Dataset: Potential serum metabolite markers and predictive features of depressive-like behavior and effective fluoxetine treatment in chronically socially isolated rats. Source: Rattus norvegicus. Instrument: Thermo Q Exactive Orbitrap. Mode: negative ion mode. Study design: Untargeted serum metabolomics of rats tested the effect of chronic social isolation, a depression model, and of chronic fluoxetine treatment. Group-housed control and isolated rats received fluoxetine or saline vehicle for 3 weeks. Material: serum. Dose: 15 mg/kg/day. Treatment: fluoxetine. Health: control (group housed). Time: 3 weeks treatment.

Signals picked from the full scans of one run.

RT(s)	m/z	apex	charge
175	494.258	3.3e5	1
175	347.117	3.2e5	1
175	133.031	3.0e5	-
175	680.402	2.4e5	-
175	164.013	2.3e5	1
175	146.062	1.8e5	-
175	131.039	1.5e5	-
175	208.066	1.5e5	-
175	153.020	1.4e5	-
175	247.028	1.4e5	-
175	169.019	1.3e5	-
175	708.433	1.2e5	1
175	500.278	9.7e4	-
175	108.047	9.2e4	-
175	128.043	8.8e4	-
175	191.032	5.5e4	-
175	254.013	4.7e4	-
175	231.062	4.1e4	-
175	630.332	4.1e4	-
175	377.042	3.7e4	-
175	264.985	3.6e4	-
175	196.023	3.5e4	-
175	291.937	2.6e4	-
175	99.046	1.8e4	-
175	353.200	1.8e4	-
175	303.108	1.5e4	-
178	514.012	4.7e5	1
178	467.022	3.9e5	1
178	134.039	3.5e5	-
178	227.961	2.1e5	-
178	132.869	1.9e5	-
178	738.316	1.9e5	-
178	442.129	1.6e5	-
178	456.060	1.5e5	-
178	233.013	1.2e5	-
178	129.034	1.1e5	-
178	527.297	9.6e4	1
178	484.001	8.6e4	-
178	523.327	8.4e4	-
178	134.866	8.2e4	-
178	263.092	6.8e4	-
178	188.057	6.6e4	-
178	243.968	6.3e4	-
178	265.148	6.1e4	-
178	79.957	5.0e4	-
178	68.253	5.0e4	-
178	556.298	4.8e4	-
178	136.864	4.7e4	-
178	149.062	4.6e4	-
178	232.976	4.5e4	-
178	615.327	4.1e4	-
178	157.873	3.1e4	-
178	426.050	2.7e4	-
178	290.874	2.0e4	-
181	191.039	2.8e5	-
181	187.026	2.7e5	-
181	164.052	2.0e5	-
181	279.060	1.8e5	-
181	190.073	1.6e5	-
181	218.997	1.0e5	-
181	373.150	8.0e4	-
181	233.084	7.3e4	-
181	254.049	6.0e4	-
181	237.044	5.9e4	-
181	364.997	5.5e4	-
181	305.124	5.4e4	-
181	278.099	4.7e4	-
181	144.046	4.6e4	-
181	143.036	4.0e4	-
181	162.041	3.6e4	-
181	133.047	3.1e4	-
181	265.075	2.6e4	-
181	128.047	2.6e4	-
181	118.006	1.5e4	-
185	363.166	2.7e5	1
185	228.985	4.9e4	-
185	213.014	4.7e4	-
185	246.098	4.0e4	-
185	119.032	3.7e4	-
185	135.021	3.6e4	-
185	371.080	3.0e4	-
185	531.300	3.0e4	-
185	89.039	2.1e4	-
185	128.943	2.0e4	-
185	279.090	1.9e4	-
188	240.034	1.7e5	-
188	173.010	1.7e5	-
188	197.013	1.4e5	-
188	230.013	1.3e5	-
188	115.922	1.3e5	-
188	248.078	1.0e5	-
188	275.023	7.8e4	-
188	414.096	7.6e4	-
188	201.089	7.1e4	-
188	431.211	6.9e4	-
188	483.017	4.2e4	-
188	486.017	4.1e4	-
188	335.171	3.9e4	-
188	185.995	3.5e4	-
188	111.010	3.0e4	-
188	428.066	1.8e4	-
188	152.987	1.7e4	-
188	111.021	1.2e4	-
191	89.047	1.0e5	-
191	239.077	9.5e4	-
191	110.959	8.5e4	-
191	228.034	7.3e4	-
191	155.013	5.5e4	-
191	266.994	4.8e4	-
191	741.310	4.6e4	-
191	475.125	3.1e4	-
191	116.922	2.1e4	-
191	225.062	2.0e4	-
191	858.522	1.5e4	-
194	133.993	2.2e5	-
194	197.809	1.1e5	-
194	445.114	8.9e4	-
194	195.811	7.6e4	-
194	744.310	7.5e4	-
194	199.806	6.8e4	-
194	287.023	6.0e4	-
194	595.385	4.4e4	1
194	94.005	2.1e4	-
194	231.068	2.1e4	-
198	112.973	1.1e5	-
198	417.140	9.8e4	-
198	742.292	4.0e4	-
198	136.992	3.5e4	-
198	426.140	3.2e4	-
201	316.739	1.8e5	-
201	595.203	1.5e5	-
201	360.094	1.4e5	-
204	91.974	5.4e4	-
207	257.078	3.5e5	-
207	200.057	2.3e5	-
207	121.067	1.7e5	-
207	108.023	1.4e5	-
207	119.051	1.1e5	-
207	177.023	1.1e5	-
207	224.804	8.1e4	-
207	201.089	7.9e4	-
207	194.013	6.5e4	-
207	153.020	5.7e4	-
207	427.197	4.0e4	-
207	114.021	3.3e4	-
210	145.052	5.4e5	-
210	323.059	5.2e5	-
210	86.000	4.9e5	-
210	134.050	4.7e5	-
210	71.014	4.7e5	-
210	165.023	4.6e5	1
210	149.046	4.3e5	-
210	122.977	4.3e5	-
210	116.930	4.1e5	-
210	253.035	3.8e5	1
210	131.036	3.8e5	-
210	160.062	3.8e5	-
210	146.062	3.7e5	1
210	73.030	3.6e5	-
210	72.993	3.2e5	-
210	117.057	2.8e5	-
210	83.025	2.8e5	-
210	100.935	2.8e5	-
210	403.197	2.7e5	1
210	345.155	2.7e5	-
210	230.997	2.7e5	-
210	579.390	2.5e5	-
210	164.052	2.5e5	1
210	101.025	2.5e5	-
210	203.057	2.4e5	-
210	93.035	2.2e5	-
210	174.078	2.1e5	-
210	164.036	2.0e5	-
210	131.039	2.0e5	-
210	325.184	2.0e5	-
210	514.283	2.0e5	1
210	87.007	2.0e5	-
210	205.036	2.0e5	-
210	265.147	1.9e5	-
210	347.171	1.9e5	-
210	531.299	1.9e5	-
210	243.099	1.9e5	-
210	79.957	1.8e5	-
210	177.078	1.8e5	-
210	159.067	1.7e5	-
210	178.052	1.7e5	-
210	66.010	1.6e5	-
210	311.168	1.6e5	-
210	255.992	1.6e5	-
210	343.139	1.6e5	-
210	293.176	1.5e5	-
210	116.037	1.4e5	-
210	161.023	1.3e5	-
210	105.020	1.3e5	-
210	401.181	1.3e5	-
210	205.072	1.2e5	-
210	371.134	1.2e5	-
210	96.010	1.2e5	-
210	231.932	1.2e5	-
210	339.199	1.1e5	-
210	280.124	1.1e5	-
210	187.098	1.1e5	-
210	567.353	1.1e5	-
210	175.062	1.0e5	-
210	173.083	1.0e5	-
210	383.098	1.0e5	-
210	361.150	1.0e5	-
210	143.036	9.7e4	-
210	309.174	9.5e4	-
210	291.108	9.3e4	-
210	162.983	9.1e4	-
210	125.930	8.9e4	-
210	258.062	8.5e4	-
210	215.105	8.4e4	-
210	130.931	8.3e4	-
210	198.023	7.5e4	-
210	189.077	7.4e4	-
210	191.057	7.2e4	-
210	185.119	6.9e4	-
210	172.062	6.9e4	-
210	158.083	6.8e4	-
210	138.032	6.8e4	-
210	363.166	6.8e4	-
210	165.020	6.7e4	-
210	138.021	6.5e4	-
210	425.182	6.4e4	-
210	79.955	6.3e4	-
210	154.016	6.0e4	-
210	122.026	6.0e4	-
210	88.005	5.8e4	-
210	240.979	5.6e4	-
210	117.930	5.5e4	-
210	122.001	5.3e4	-
210	183.005	5.1e4	-
210	578.241	4.4e4	-
210	143.072	4.0e4	-
210	166.015	3.6e4	-
210	121.006	3.1e4	-
214	162.057	5.4e5	-
214	325.093	4.6e5	-
214	199.073	4.5e5	-
214	91.004	3.8e5	-
214	130.052	3.4e5	-
214	267.072	2.6e5	-
214	308.077	2.6e5	-
214	99.010	2.4e5	-
214	150.057	2.3e5	-
214	284.969	2.3e5	-
214	96.961	2.2e5	-
214	593.369	1.6e5	-
214	163.062	1.6e5	-
214	131.073	1.5e5	-
214	100.005	1.4e5	-
214	144.924	1.4e5	-
214	63.993	1.3e5	-
214	885.550	1.3e5	-
214	453.177	1.2e5	-
214	297.005	1.2e5	-
214	140.987	1.2e5	-
214	173.046	1.1e5	-
214	307.140	1.0e5	-
214	209.067	1.0e5	-
214	155.875	1.0e5	-
214	119.071	1.0e5	-
214	175.026	9.1e4	-
214	287.125	8.7e4	-
214	144.046	8.6e4	-
214	135.030	7.9e4	-
214	297.145	7.3e4	-
214	92.975	7.0e4	-
214	140.036	6.9e4	-
214	857.519	6.6e4	-
214	387.166	6.1e4	-
214	119.045	5.5e4	-
214	494.258	5.5e4	-
214	79.958	5.1e4	-
214	119.027	5.0e4	-
214	69.009	4.7e4	-
214	101.935	4.0e4	-
214	292.086	3.4e4	-
217	218.997	3.4e5	-
217	189.035	2.5e5	-
217	216.996	1.8e5	-
217	246.008	1.1e5	-
217	135.972	8.8e4	-
217	62.985	6.2e4	-
217	157.013	3.1e4	-
220	134.896	3.5e5	-
220	287.058	3.2e5	-
220	203.003	1.1e5	-
220	136.893	9.0e4	-
220	286.062	7.9e4	-
223	160.992	2.9e5	-
223	162.840	4.6e4	-
223	252.036	1.5e4	-
227	187.020	1.8e5	-
227	289.002	1.4e5	-
227	239.078	1.3e5	-
227	182.031	8.8e4	-
227	297.119	6.8e4	-
227	181.018	6.6e4	-
227	160.843	3.9e4	-
227	164.892	3.7e4	-
227	259.987	2.1e4	-
230	230.013	1.9e5	-
230	212.042	1.7e5	-
230	116.037	1.4e5	-
230	71.014	1.3e5	-
230	195.811	1.0e5	-
230	74.025	5.4e4	-
230	98.026	5.3e4	-
230	269.088	4.0e4	-
230	233.013	3.7e4	-
230	357.083	3.1e4	-
230	190.019	3.1e4	-
230	170.047	2.8e4	-
230	104.036	2.7e4	-
230	530.261	2.4e4	-
230	275.070	1.8e4	-
230	249.007	1.8e4	-
233	194.050	5.0e5	-
233	91.004	4.6e5	-
233	209.042	3.9e5	1
233	277.073	3.4e5	1
233	244.063	2.5e5	-
233	203.998	1.4e5	-
233	274.074	9.3e4	-
233	144.068	8.9e4	-
233	276.077	8.2e4	-
233	243.067	5.9e4	-
233	150.036	5.0e4	-
233	251.052	4.9e4	-
233	791.532	4.4e4	-
233	281.088	2.7e4	-
233	196.046	2.2e4	-
233	145.032	1.7e4	-
233	223.009	1.1e4	-
237	265.068	4.8e5	-
237	216.056	4.7e5	1
237	186.046	4.0e5	1
237	88.041	3.1e5	-
237	92.035	3.0e5	-
237	246.067	2.8e5	1
237	146.967	2.2e5	-
237	202.073	1.6e5	-
237	583.267	1.4e5	1
237	239.997	1.1e5	-
237	115.022	1.0e5	-
237	307.084	9.1e4	-
237	248.077	8.4e4	-
237	204.088	6.9e4	-
237	284.087	5.9e4	-
237	231.068	4.0e4	-
237	85.030	3.6e4	-
237	261.078	3.5e4	-
237	173.027	3.4e4	-
237	122.896	3.1e4	-
237	408.151	2.5e4	-
237	372.177	2.1e4	-
237	210.026	2.1e4	-
237	297.061	2.1e4	-
237	203.037	1.8e4	-
237	351.053	1.6e4	-
237	637.395	1.6e4	-
237	230.072	1.3e4	-
237	98.940	1.2e4	-
240	131.047	2.8e5	-
240	194.043	2.6e5	-
240	233.084	9.4e4	-
240	347.084	7.5e4	-
240	137.037	4.8e4	-
240	61.975	3.8e4	-
240	201.058	3.8e4	-
240	693.346	3.2e4	-
240	305.068	2.3e4	-
240	291.089	2.1e4	-
240	160.936	1.7e4	-
240	162.941	1.7e4	-
243	286.141	6.1e4	-
243	295.082	4.0e4	-
243	62.001	3.2e4	-
243	237.037	1.8e4	-
243	581.252	1.2e4	-
246	91.004	4.1e5	-
246	241.899	2.9e5	-
246	243.899	1.6e5	-
246	62.985	1.3e5	-
246	245.895	8.6e4	-
246	161.915	6.2e4	-
246	242.034	4.9e4	-
246	124.985	4.8e4	-
246	103.921	4.7e4	-
246	225.044	4.5e4	-
246	250.076	4.3e4	-
246	419.257	2.6e4	-
246	358.078	2.6e4	-
246	160.041	2.4e4	-
246	224.827	2.0e4	-
246	180.013	1.6e4	-
250	346.078	2.3e5	-
